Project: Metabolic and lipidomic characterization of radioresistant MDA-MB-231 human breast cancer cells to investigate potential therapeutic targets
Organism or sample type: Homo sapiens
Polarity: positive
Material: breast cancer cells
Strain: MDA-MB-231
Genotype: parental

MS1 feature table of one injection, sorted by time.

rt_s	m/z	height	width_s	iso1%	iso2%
14	1042.5	1.8e4	11	-	-
14	687.8	1.6e4	4	-	-
14	1056.4	1.6e4	3	-	-
14	986.3	2.2e4	7	79	-
14	822.2	2.0e4	14	-	-
14	688.3	1.6e4	4	64	-
14	835.7	1.6e4	1	-	-
14	1009.1	3.2e4	1	-	-
14	592.9	2.2e4	7	-	-
14	812.6	2.1e4	2	-	-
14	1044.3	1.9e4	4	-	-
14	799.3	1.8e4	1	-	-
14	1013.9	2.9e4	3	-	-
14	798.7	2.4e4	2	-	-
14	822.0	1.9e4	3	-	-
14	783.1	1.8e4	2	-	-
14	754.6	1.7e4	5	-	-
14	1169.4	1.7e4	2	-	-
14	610.5	3.1e4	5	-	-
14	895.3	3.0e4	8	-	-
14	985.4	2.3e4	7	-	-
14	533.3	1.9e4	1	-	-
14	932.9	1.6e4	1	-	-
14	780.5	1.6e4	8	-	-
14	532.4	2.5e4	1	-	-
14	768.6	2.3e4	4	-	-
14	794.5	2.2e4	7	-	-
14	730.4	1.6e4	5	-	-
14	734.1	1.8e4	1	-	-
14	816.8	2.7e4	8	-	-
14	783.6	2.7e4	5	-	-
14	706.5	2.1e4	4	-	-
14	816.5	2.1e4	2	-	-
14	896.6	1.7e4	2	-	-
14	600.8	1.7e4	1	-	-
14	579.4	1.6e4	1	-	-
15	795.8	2.2e4	10	-	-
15	748.3	2.0e4	4	-	-
15	688.5	1.6e4	2	-	-
15	985.2	2.6e4	2	91	-
15	504.7	2.3e4	1	-	-
15	810.5	2.3e4	5	-	-
15	796.4	2.2e4	24	-	-
15	1041.4	1.6e4	1	-	-
15	766.5	1.6e4	7	70	-
15	782.5	2.8e4	2	-	-
15	810.4	2.5e4	8	81	-
15	721.3	2.3e4	4	-	-
15	564.1	2.2e4	1	-	-
15	565.1	1.7e4	5	-	-
15	945.5	1.6e4	2	-	-
15	668.2	1.6e4	2	-	-
15	835.0	1.6e4	3	-	-
15	1168.3	2.7e4	9	-	-
15	704.4	2.4e4	2	-	-
15	680.1	1.7e4	3	-	-
15	532.1	3.3e4	8	-	-
15	576.5	3.0e4	1	-	-
15	1036.5	2.6e4	8	-	-
15	817.4	2.3e4	1	-	-
15	719.5	2.2e4	9	-	-
15	832.8	2.2e4	20	-	-
15	598.5	1.9e4	12	54	-
15	799.3	1.8e4	2	-	-
15	522.4	1.7e4	7	-	-
15	683.9	1.7e4	6	-	-
15	1039.6	1.6e4	1	-	-
15	836.2	1.6e4	1	-	-
15	895.9	3.0e4	6	62	-
15	576.6	2.8e4	15	-	-
15	1036.1	2.5e4	8	-	-
15	795.6	2.3e4	2	-	-
15	625.2	1.6e4	2	-	-
15	785.2	3.4e4	6	-	-
15	1168.5	2.9e4	8	-	-
15	718.5	2.6e4	3	-	-
15	894.7	1.9e4	3	-	-
15	1020.4	1.8e4	2	-	-
15	944.2	1.7e4	2	-	-
15	687.6	1.7e4	2	-	-
15	897.5	1.8e4	7	-	-
15	823.5	1.6e4	2	-	-
16	814.9	2.4e4	5	-	-
16	809.7	2.1e4	2	-	-
16	943.9	2.1e4	3	-	-
16	626.9	1.7e4	9	-	-
16	811.9	1.6e4	2	-	-
16	1033.7	2.1e4	3	-	-
16	1071.9	1.9e4	2	-	-
16	825.3	1.9e4	3	61	-
16	824.7	1.8e4	5	-	-
16	719.2	1.6e4	4	-	-
16	676.4	1.6e4	11	-	-
16	577.4	1.9e4	4	-	-
16	831.4	1.6e4	6	-	-
16	734.2	2.7e4	2	-	-
16	798.9	2.1e4	5	-	-
16	1041.9	1.8e4	4	76	-
16	986.7	1.8e4	3	-	-
16	770.6	1.6e4	1	-	-
16	768.3	3.2e4	2	-	-
16	800.2	3.1e4	2	-	-
16	747.5	2.6e4	2	-	-
16	894.8	1.9e4	17	-	-
16	822.5	1.8e4	10	-	-
16	624.1	1.8e4	2	-	-
16	1038.7	1.6e4	2	-	-
16	1043.6	1.6e4	1	-	-
16	562.6	2.4e4	2	-	-
16	733.1	1.9e4	1	-	-
16	625.1	1.9e4	5	-	-
16	537.2	1.8e4	3	-	-
16	480.6	1.7e4	11	-	-
16	894.7	1.6e4	1	-	-
16	838.6	1.6e4	2	-	-
16	735.7	1.6e4	1	-	-
16	706.5	2.3e4	9	62	-
16	985.3	2.1e4	9	-	-
16	835.3	1.6e4	8	-	-
16	523.1	1.6e4	3	-	-
16	808.5	2.3e4	7	-	-
16	824.3	2.1e4	11	-	-
16	1033.3	2.0e4	4	-	-
16	671.6	1.7e4	7	-	-
16	533.1	1.7e4	2	-	-
17	585.0	2.7e4	7	-	-
17	585.3	2.6e4	3	-	-
17	1014.2	2.5e4	2	-	-
17	1033.1	2.2e4	3	-	-
17	531.8	1.9e4	5	-	-
17	578.6	3.5e4	9	-	-
17	746.8	2.5e4	1	-	-
17	805.2	2.5e4	4	70	-
17	797.0	2.2e4	4	-	-
17	627.2	2.0e4	10	-	-
17	812.7	2.0e4	1	71	-
17	641.3	1.9e4	8	-	-
17	792.4	1.9e4	3	-	-
17	561.2	1.7e4	9	-	-
17	794.4	1.7e4	7	-	-
17	759.1	3.5e4	2	-	-
17	816.6	2.7e4	3	-	-
17	686.9	1.9e4	5	-	-
17	615.1	1.8e4	2	-	-
17	811.6	1.8e4	6	-	-
17	795.7	1.6e4	6	-	-
17	1087.9	1.6e4	4	-	-
17	758.1	2.9e4	1	-	-
17	896.5	2.6e4	7	-	-
17	612.8	1.9e4	10	-	-
17	1038.2	1.7e4	4	-	-
17	685.1	1.7e4	4	-	-
17	746.6	3.4e4	7	-	-
17	817.0	3.0e4	16	-	-
17	718.8	2.0e4	1	-	-
17	1069.5	1.9e4	2	-	-
17	798.5	2.4e4	4	-	-
17	704.7	2.3e4	2	-	-
17	768.5	2.2e4	4	69	-
17	744.5	2.1e4	9	-	-
17	796.1	2.1e4	10	-	-
17	812.1	1.8e4	4	-	-
17	480.6	1.7e4	2	-	-
17	576.0	1.6e4	6	-	-
17	624.4	2.1e4	2	64	-
17	611.3	2.1e4	2	59	-
17	810.0	2.1e4	5	-	-
17	1071.6	2.1e4	8	-	-
17	769.6	1.9e4	3	-	-
17	608.1	1.6e4	4	-	-
18	774.6	2.2e4	7	-	-
18	703.4	2.2e4	6	-	-
18	776.3	2.1e4	6	-	-
18	897.1	1.9e4	3	69	-
18	616.3	1.9e4	6	56	-
18	1170.5	1.7e4	8	-	-
18	704.5	2.6e4	7	-	-
18	797.5	2.3e4	5	-	-
18	1008.3	1.7e4	5	-	-
18	791.3	1.6e4	4	-	-
18	752.3	1.6e4	4	-	-
18	562.7	3.0e4	1	-	-
18	768.5	2.6e4	7	-	-
18	1168.3	2.4e4	6	-	-
18	790.7	2.3e4	1	-	-
18	792.7	2.0e4	5	57	-
18	1040.0	1.7e4	16	-	-
18	837.5	1.6e4	2	-	-
18	1014.7	1.6e4	1	-	-
18	734.5	3.5e4	5	50	-
18	537.2	2.0e4	7	52	-
18	986.3	1.8e4	1	82	-
18	1035.7	1.8e4	1	-	-
18	707.4	1.8e4	7	-	-
18	578.7	3.3e4	12	-	-
18	610.8	3.1e4	6	59	-
18	610.2	2.3e4	6	-	-
18	504.6	2.0e4	4	-	-
18	799.0	1.9e4	3	-	-
18	811.5	1.9e4	7	-	-
